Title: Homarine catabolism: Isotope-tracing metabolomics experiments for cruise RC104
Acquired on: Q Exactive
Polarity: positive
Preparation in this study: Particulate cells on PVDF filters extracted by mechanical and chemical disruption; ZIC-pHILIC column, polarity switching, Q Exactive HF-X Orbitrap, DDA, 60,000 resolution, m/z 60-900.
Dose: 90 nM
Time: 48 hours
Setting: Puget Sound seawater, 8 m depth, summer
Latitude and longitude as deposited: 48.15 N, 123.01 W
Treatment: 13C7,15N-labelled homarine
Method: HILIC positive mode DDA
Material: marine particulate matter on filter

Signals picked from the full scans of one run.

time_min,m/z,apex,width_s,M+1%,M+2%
1.62,411.2567,1.6e4,13,-,-
1.62,127.0754,1.5e4,32,-,-
1.62,221.1535,1.5e4,17,-,-
1.62,478.2646,1.5e4,28,-,-
1.62,149.0597,1.5e4,19,-,-
1.62,282.2061,1.4e4,13,-,-
1.62,336.2247,1.4e4,18,-,-
1.62,239.1640,1.3e4,12,-,-
1.62,345.1674,1.2e4,16,-,-
1.62,179.1430,1.2e4,13,-,-
1.64,410.2017,4.3e4,13,-,-
1.64,509.2703,4.2e4,16,-,-
1.64,370.2068,3.5e4,23,-,-
1.64,219.1378,3.5e4,26,-,-
1.64,159.1168,3.4e4,22,-,-
1.64,514.3223,2.8e4,16,-,-
1.64,179.1066,2.4e4,36,-,-
1.64,187.1117,2.4e4,16,-,-
1.64,389.1803,2.3e4,14,-,-
1.64,381.2227,2.0e4,19,-,-
1.64,424.3054,2.0e4,19,-,-
1.64,203.1066,1.9e4,42,-,-
1.64,358.2585,1.6e4,17,-,-
1.64,602.3746,1.4e4,19,-,-
1.64,382.2948,1.4e4,19,-,-
1.64,213.1273,1.3e4,16,-,-
1.64,66.0345,1.1e4,7,-,-
1.67,294.1909,7.6e4,16,-,-
1.67,345.1516,6.7e4,14,-,-
1.67,313.1797,1.8e4,25,-,-
1.67,429.1729,1.7e4,12,-,-
1.67,243.1378,1.5e4,16,-,-
1.69,460.2759,3.2e4,23,-,-
1.69,303.1563,2.9e4,19,-,-
1.69,358.2432,2.7e4,19,-,-
1.69,279.1436,2.6e4,14,-,-
1.69,199.0965,2.0e4,31,-,-
1.69,288.2166,1.9e4,28,-,-
1.69,476.3064,1.6e4,14,-,-
1.69,352.2327,1.5e4,25,-,-
1.69,392.1913,1.4e4,37,-,-
1.69,225.1483,1.3e4,38,-,-
1.72,410.2534,5.3e4,31,-,-
1.72,314.2170,5.3e4,23,-,-
1.72,253.1643,4.7e4,13,-,-
1.72,371.2618,4.3e4,30,-,-
1.72,196.1695,4.3e4,29,-,-
1.72,233.1535,4.1e4,29,-,-
1.72,231.1378,3.8e4,28,-,-
1.72,426.2694,3.5e4,14,-,-
1.72,281.1745,3.5e4,23,-,-
1.72,191.1066,3.2e4,33,-,-
1.72,470.2958,2.9e4,16,-,-
1.72,223.1327,2.6e4,29,-,-
1.72,113.0599,2.6e4,31,-,-
1.72,267.1588,2.3e4,41,-,-
1.72,299.2045,2.3e4,12,-,-
1.72,121.0649,2.0e4,36,-,-
1.72,389.1931,2.0e4,36,-,-
1.72,294.2142,1.9e4,16,-,-
1.72,388.2360,1.7e4,12,-,-
1.72,149.1172,1.7e4,12,-,-
1.72,218.1386,1.6e4,13,-,-
1.72,371.1826,1.5e4,19,-,-
1.72,398.2535,1.5e4,25,-,-
1.72,173.1172,1.4e4,10,-,-
1.72,133.0648,1.4e4,19,-,-
1.72,354.1908,1.3e4,17,-,-
1.72,524.2699,1.2e4,9,-,-
1.72,279.1952,1.2e4,21,-,-
1.74,382.2431,3.7e4,18,-,-
1.74,382.2219,3.3e4,26,-,-
1.74,426.2482,2.8e4,33,-,-
1.74,330.2271,2.8e4,26,-,-
1.74,211.1328,2.6e4,29,-,-
1.74,229.1069,2.5e4,23,-,-
1.74,312.2168,2.3e4,25,-,-
1.74,163.0752,1.7e4,43,-,-
1.74,342.2637,1.5e4,25,-,-
1.74,380.1913,1.5e4,7,-,-
1.74,454.2794,1.4e4,14,-,-
1.74,277.1431,1.4e4,10,-,-
1.74,254.2112,1.1e4,9,-,-
1.76,532.2499,7.2e4,19,26,-
1.76,321.1540,3.8e4,13,-,-
1.76,297.2058,2.1e4,29,-,-
1.76,216.1957,2.1e4,28,-,-
1.76,252.1438,1.7e4,19,-,-
1.76,115.0756,1.7e4,31,-,-
1.76,151.1117,1.5e4,34,-,-
1.79,308.1700,7.6e4,14,18,-
1.79,193.1434,6.6e4,18,-,-
1.79,328.1962,5.5e4,14,-,-
1.79,155.1065,4.8e4,39,-,-
1.79,366.2119,3.9e4,18,-,-
1.79,560.2812,3.5e4,14,-,-
1.79,272.2217,3.0e4,17,-,-
1.79,274.2010,2.8e4,29,-,-
1.79,356.2064,2.6e4,42,-,-
1.79,163.1116,2.3e4,31,-,-
1.79,372.2224,2.3e4,30,-,-
1.79,292.1751,1.7e4,28,-,-
1.79,424.1844,1.6e4,7,-,-
1.79,235.1327,1.4e4,18,-,-
1.81,279.1588,6.5e4,25,-,-
1.81,387.1757,6.2e4,25,-,-
1.81,210.1699,4.2e4,15,-,-
1.81,314.1958,4.2e4,23,-,-
1.81,375.2138,3.8e4,19,-,-
1.81,291.1435,3.7e4,16,-,-
1.81,358.2219,3.6e4,53,-,-
1.81,261.1483,3.5e4,22,-,-
1.81,413.2724,2.6e4,36,-,-
1.81,209.1171,2.2e4,32,-,-
1.81,336.2013,2.0e4,26,-,-
1.81,312.1802,1.7e4,35,-,-
1.81,251.1640,1.6e4,22,-,-
1.81,323.1845,1.6e4,19,-,-
1.81,366.2482,1.6e4,12,-,-
1.81,290.2686,1.3e4,19,-,-
1.84,354.2119,3.4e4,19,-,-
1.84,169.1222,2.9e4,13,-,-
1.84,272.1854,2.5e4,36,-,-
1.84,365.1955,2.1e4,35,-,-
1.84,258.2061,2.0e4,13,-,-
1.84,207.1379,1.9e4,45,-,-
1.84,247.1326,1.8e4,23,-,-
1.84,229.1432,1.7e4,29,-,-
1.84,195.1015,1.7e4,28,-,-
1.84,200.1644,1.5e4,26,-,-
1.84,139.0753,1.3e4,36,-,-
1.84,310.2009,1.3e4,9,-,-
1.84,127.1118,1.2e4,19,-,-
1.86,165.1121,4.8e4,12,-,-
1.86,182.1386,3.7e4,12,-,-
1.86,326.1807,3.2e4,19,-,-
1.86,187.0964,2.7e4,31,-,-
1.86,454.2279,2.7e4,18,-,-
1.86,136.0869,2.1e4,17,-,-
1.86,532.2963,2.0e4,16,-,-
1.86,181.1222,1.8e4,41,-,-
1.86,241.1432,1.4e4,18,-,-
1.86,222.1334,1.1e4,7,-,-
1.89,482.2593,3.0e4,19,-,-
1.89,432.2802,2.9e4,22,-,-
1.89,171.1378,2.9e4,23,-,-
1.89,276.1804,2.9e4,25,-,-
1.89,197.1172,2.8e4,28,-,-
1.89,153.0909,2.6e4,42,-,-
1.89,298.1646,1.9e4,29,-,-
1.89,354.2271,1.6e4,37,-,-
1.89,345.2461,1.5e4,32,-,-
1.89,181.0858,1.5e4,23,-,-
1.89,292.2115,1.3e4,20,-,-
1.89,166.0461,1.2e4,14,-,-
1.91,117.0548,5.3e4,14,-,-
1.91,279.1700,5.0e4,20,-,-
1.91,327.2009,4.4e4,19,-,-
1.91,123.0805,4.1e4,38,-,-
1.91,111.0807,2.2e4,43,-,-
1.91,382.2947,1.9e4,26,-,-
1.91,312.2012,1.8e4,17,-,-
1.91,256.2632,1.8e4,37,-,-
1.91,328.2114,1.6e4,47,-,-
1.91,228.0687,1.5e4,41,-,-
1.91,248.1491,1.5e4,16,-,-
1.91,346.1857,1.2e4,24,-,-
1.93,215.1752,4.1e4,19,-,-
1.93,428.2639,3.6e4,40,-,-
1.93,259.1534,2.1e4,10,-,-
1.93,328.2326,2.0e4,17,-,-
1.93,295.1575,1.9e4,10,-,-
1.93,378.2118,1.6e4,15,-,-
1.93,171.1015,1.4e4,9,-,-
1.93,137.0597,1.3e4,9,-,-
1.96,217.1909,5.5e4,32,-,-
1.96,245.1745,2.5e4,10,-,-
1.96,139.1116,2.5e4,24,-,-
1.96,348.1649,2.3e4,17,-,-
1.96,223.1175,2.1e4,13,-,-
1.96,209.1535,1.9e4,25,-,-
1.96,179.1277,1.6e4,14,-,-
1.96,123.1169,1.6e4,36,-,-
1.96,416.2486,1.5e4,26,-,-
1.98,167.1065,6.8e4,20,-,-
1.98,596.2910,5.5e4,17,37,-
1.98,302.2434,5.4e4,15,-,-
1.98,372.2741,4.5e4,42,26,-
1.98,163.1480,3.4e4,14,-,-
1.98,251.1307,3.4e4,12,-,-
1.98,300.1802,3.3e4,22,-,-
1.98,181.1585,3.2e4,13,-,-
1.98,107.0858,3.2e4,42,-,-
1.98,121.1013,3.2e4,43,-,-
1.98,376.1962,2.8e4,20,-,-
1.98,322.2221,2.7e4,17,-,-
1.98,277.1796,2.5e4,41,-,-
1.98,227.1641,2.4e4,11,-,-
1.98,231.0060,2.2e4,20,-,-
1.98,252.9903,2.0e4,24,-,-
